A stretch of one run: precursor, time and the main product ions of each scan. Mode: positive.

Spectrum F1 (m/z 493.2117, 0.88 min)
175.0141	233
321.0249	90
331.1220	285
339.0526	154
377.0918	260
387.2015	165
395.1035	661
432.9071	174
433.1744	244
451.1678	999

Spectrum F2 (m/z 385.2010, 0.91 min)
103.0577	28
133.0661	999
220.9719	42
235.1379	43
251.1284	538
280.9961	94
324.9457	25
325.1722	50
339.1962	52
385.2052	55

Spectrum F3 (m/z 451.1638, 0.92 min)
175.0131	84
331.1317	200
377.0963	171
387.1956	120
391.1518	80
395.1005	302
395.1217	64
433.1634	90
433.9025	85
451.1703	999

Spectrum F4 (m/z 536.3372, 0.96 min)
100.1139	150
119.0834	62
133.0645	80
279.1239	56
281.0499	64
449.1521	121
451.1700	130
501.3925	249
519.2318	237
536.3376	999

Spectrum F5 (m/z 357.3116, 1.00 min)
59.0615	262
119.0856	151
129.0659	105
214.9524	101
228.0470	261
283.1011	78
284.1164	175
289.1472	118
340.1762	999
357.3084	196

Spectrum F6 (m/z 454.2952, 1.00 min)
83.0825	120
100.1140	999
119.0856	844
159.0839	165
303.1560	343
401.3080	526
419.3112	403
437.2376	549
437.3403	549

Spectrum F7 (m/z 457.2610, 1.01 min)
59.0616	197
119.0863	135
133.0988	368
161.1339	600
177.1291	99
337.1954	227
337.2127	484
397.2328	198
440.2688	156
457.2547	999

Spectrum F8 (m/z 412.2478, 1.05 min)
55.0583	34
83.0878	127
100.1130	948
133.0637	21
157.0973	23
245.1209	19
352.1715	23
377.3036	48
395.1812	37
412.2494	999

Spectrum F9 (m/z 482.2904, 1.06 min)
81.0724	38
83.0877	203
100.1129	644
184.0746	344
283.1720	53
429.3364	131
447.3542	802
465.3622	342
482.2931	999

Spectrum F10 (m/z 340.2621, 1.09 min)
74.0985	999
75.9925	18
98.9832	90
100.1141	10
197.1255	29
284.1040	101
340.2611	662

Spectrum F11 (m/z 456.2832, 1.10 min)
59.0621	123
88.0775	43
88.1130	37
100.1141	23
156.1372	96
279.2356	19
396.1216	22
397.2018	60
421.3389	39
456.2769	999

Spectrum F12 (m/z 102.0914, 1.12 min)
53.0063	12
58.0676	72
58.0787	20
60.0480	999
60.0845	101
72.0850	24
74.0983	82
85.0916	18
102.0939	886

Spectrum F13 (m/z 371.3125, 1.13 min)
59.0614	98
100.1139	58
133.0633	54
159.0180	113
185.1347	71
221.1496	121
233.0942	125
288.2458	59
289.1560	999
371.3145	292

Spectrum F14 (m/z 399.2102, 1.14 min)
119.0871	216
120.0904	124
134.0685	131
135.0791	153
136.0832	122
199.0705	228
256.9650	393
264.1346	288
299.1597	317
338.9693	999

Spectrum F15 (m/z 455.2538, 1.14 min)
59.0628	684
100.1135	24
101.1176	24
263.1325	10
419.3510	24
455.2533	999

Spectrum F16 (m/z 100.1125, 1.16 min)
53.0425	45
55.0576	999
83.0873	691
100.1140	571

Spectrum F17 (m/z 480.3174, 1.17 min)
100.1117	53
214.1616	44
379.1573	15
420.1912	170
420.2267	31
439.1356	16
463.2169	138
480.3216	999

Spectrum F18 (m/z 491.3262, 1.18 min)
100.1128	18
120.9793	20
125.0076	30
166.0636	31
184.0714	140
417.0797	49
431.2565	12
433.1194	100
447.3435	38
491.3284	999

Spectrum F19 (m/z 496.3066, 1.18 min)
55.0580	22
83.0866	43
100.1129	601
119.0874	33
135.0802	10
184.0738	15
186.0698	7
263.1274	86
397.2014	198
496.3077	999

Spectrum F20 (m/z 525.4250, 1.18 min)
111.0848	148
111.0957	198
362.2731	715
396.0987	561
452.1693	999

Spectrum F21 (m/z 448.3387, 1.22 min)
88.0784	56
117.0116	43
133.0700	86
271.2033	65
353.0726	74
375.1176	115
392.1105	98
430.3047	62
431.1754	999
448.3399	785

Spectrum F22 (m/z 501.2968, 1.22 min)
59.0595	44
59.0648	150
419.1730	155
501.2920	999

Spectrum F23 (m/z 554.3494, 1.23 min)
100.1138	177
119.0868	65
413.2706	333
455.2597	162
501.3997	82
519.3995	99
519.4199	61
537.4282	104
542.3057	43
554.3497	999

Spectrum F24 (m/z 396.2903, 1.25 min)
55.0577	37
55.0654	11
83.0855	67
91.0562	19
100.1138	781
100.1395	20
379.3049	102
396.2905	999

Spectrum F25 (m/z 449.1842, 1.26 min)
83.0543	31
117.0074	128
243.0210	250
417.1627	69
432.1768	68
449.1858	999

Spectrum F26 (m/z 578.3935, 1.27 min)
104.1068	28
184.0729	146
395.1059	10
451.1628	34
479.1873	14
502.3294	60
520.3400	999
561.2742	23
578.3923	129

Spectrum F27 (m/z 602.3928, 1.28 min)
104.1070	23
184.0726	109
481.1820	10
526.3313	54
542.3098	15
544.3400	999
602.3918	106

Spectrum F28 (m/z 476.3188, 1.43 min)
74.1008	234
223.0515	45
243.0126	81
375.0979	67
375.1274	134
431.1728	999
435.1196	54
435.1393	54
459.2874	111
476.3200	665

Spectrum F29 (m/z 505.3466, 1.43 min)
59.0637	160
83.0884	21
100.1141	193
101.1157	181
102.1297	188
103.0835	39
103.1294	73
364.2920	43
505.3479	999

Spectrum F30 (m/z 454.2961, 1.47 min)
55.0565	31
83.0870	86
100.1132	575
283.1783	34
313.2738	415
355.2123	48
419.3597	26
437.2246	20
437.3309	20
454.2961	999

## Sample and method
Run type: pooled QC
Method: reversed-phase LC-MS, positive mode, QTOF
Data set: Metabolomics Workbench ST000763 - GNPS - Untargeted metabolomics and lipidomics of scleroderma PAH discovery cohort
